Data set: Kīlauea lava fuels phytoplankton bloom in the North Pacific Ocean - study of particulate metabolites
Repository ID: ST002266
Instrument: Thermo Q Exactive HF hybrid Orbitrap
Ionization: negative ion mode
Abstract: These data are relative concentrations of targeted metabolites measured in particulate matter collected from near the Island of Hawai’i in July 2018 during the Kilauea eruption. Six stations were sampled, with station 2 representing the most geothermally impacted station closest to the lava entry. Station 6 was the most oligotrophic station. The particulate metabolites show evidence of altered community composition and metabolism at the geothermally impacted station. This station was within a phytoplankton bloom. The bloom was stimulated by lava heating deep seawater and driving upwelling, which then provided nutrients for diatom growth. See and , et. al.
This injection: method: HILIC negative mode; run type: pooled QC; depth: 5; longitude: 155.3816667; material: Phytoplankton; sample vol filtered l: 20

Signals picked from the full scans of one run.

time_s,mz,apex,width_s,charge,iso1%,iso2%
654,160.8414,1.0e5,4,-,-,-
654,138.8592,1.0e5,5,-,-,-
654,174.0766,2.3e5,10,-,-,-
654,120.9538,2.3e5,30,1,17,45
654,171.8308,2.2e5,5,-,-,-
654,152.9470,1.9e5,18,-,-,-
654,170.8326,1.6e5,10,-,-,-
654,197.8077,1.5e5,5,-,-,-
654,135.8939,1.2e5,5,-,-,-
654,172.8299,1.1e5,6,-,-,-
654,210.9381,9.3e4,35,-,-,-
654,195.8107,7.3e4,5,-,-,-
654,60.9740,6.7e4,4,-,-,-
655,61.1145,2.5e5,4,-,-,-
655,168.8356,1.1e5,14,-,-,-
655,151.9504,8.1e4,28,-,-,-
656,150.9496,2.7e5,30,-,-,-
656,115.0390,1.6e5,8,-,-,-
656,121.0284,1.2e5,5,-,-,-
656,129.0184,1.1e5,12,-,-,-
656,61.0169,1.1e5,12,-,-,-
656,60.9668,1.0e5,5,-,-,-
656,208.9405,8.8e4,34,-,-,-
656,149.0714,4.3e4,12,-,-,-
657,404.5596,9.3e4,25,-,-,-
657,96.9534,8.3e4,13,-,-,-
657,185.0453,4.1e4,7,-,-,-
658,168.9245,7.9e4,7,-,-,-
658,178.9449,5.7e4,17,-,-,-
659,83.0240,2.8e5,4,-,-,-
659,61.1147,2.4e5,7,-,-,-
659,109.0397,2.1e5,7,-,-,-
659,214.0812,1.5e5,11,-,-,-
659,88.0393,1.3e5,9,-,-,-
659,244.1021,5.7e4,10,-,-,-
659,239.1400,4.5e4,5,-,-,-
659,239.1132,3.6e4,12,-,-,-
660,166.9274,1.4e5,25,-,-,-
660,221.0663,7.5e4,6,-,-,-
660,129.0547,6.5e4,17,-,-,-
662,91.0581,3.0e5,7,-,-,-
662,60.9734,6.5e4,13,-,-,-
662,125.0046,6.3e4,6,-,-,-
663,154.0614,6.6e4,11,-,-,-
664,114.9352,2.2e5,44,-,-,-
664,95.9750,1.2e5,9,-,-,-
664,195.0508,7.8e4,8,-,-,-
664,152.9704,7.1e4,23,-,-,-
665,71.0126,2.8e5,10,-,-,-
665,61.0093,7.9e4,13,-,-,-
665,138.8592,7.3e4,9,-,-,-
665,60.9788,7.2e4,8,-,-,-
666,115.0754,2.0e5,34,-,-,-
666,61.0054,6.9e4,12,-,-,-
667,214.0797,2.2e5,25,-,-,-
667,61.0169,1.5e5,5,-,-,-
667,142.9164,1.5e5,86,-,-,-
667,318.0963,5.8e4,6,-,-,-
668,178.8146,1.9e5,12,-,-,-
668,171.0058,1.3e5,11,-,-,-
668,284.2682,8.6e4,14,-,-,-
668,242.0799,7.8e4,9,-,-,-
668,165.0402,5.1e4,9,-,-,-
669,60.8692,2.9e5,4,-,-,-
669,207.9531,6.8e4,25,-,-,-
670,61.0271,1.5e5,16,-,-,-
670,84.0079,7.5e4,30,-,-,-
670,117.0910,6.6e4,21,-,-,-
670,292.0727,6.5e4,6,-,-,-
671,350.8675,1.6e5,61,-,-,-
671,208.9497,7.4e4,28,-,-,-
671,118.0403,4.3e4,8,-,-,-
672,96.9837,7.4e4,13,-,-,-
673,107.0352,2.2e5,6,-,-,-
673,132.0558,1.4e5,11,-,-,-
673,116.9334,1.1e5,23,-,-,-
674,61.0023,2.4e5,9,-,-,-
675,129.0183,1.6e5,9,-,-,-
675,60.9790,8.5e4,12,-,-,-
675,246.0577,5.5e4,11,-,-,-
676,96.9764,2.5e5,39,-,-,-
676,61.0169,1.6e5,13,-,-,-
676,85.0283,1.3e5,16,-,-,-
676,137.9396,7.1e4,23,-,-,-
676,233.1544,5.6e4,9,-,-,-
677,60.9667,1.6e5,17,-,-,-
677,103.9884,6.6e4,35,-,-,-
677,270.0661,5.9e4,18,-,-,-
677,152.9258,5.8e4,13,-,-,-
677,223.7981,5.2e4,15,-,-,-
677,212.0169,5.0e4,9,-,-,-
677,102.0549,4.4e4,9,-,-,-
677,116.9489,4.2e4,6,-,-,-
678,61.0082,8.5e4,23,-,-,-
679,171.1384,7.5e4,39,-,-,-
679,138.0317,6.9e4,12,-,-,-
679,171.8308,4.1e4,6,-,-,-
680,222.9299,6.7e4,25,-,-,-
681,211.0376,8.0e4,5,-,-,-
682,114.9352,2.6e5,9,-,-,-
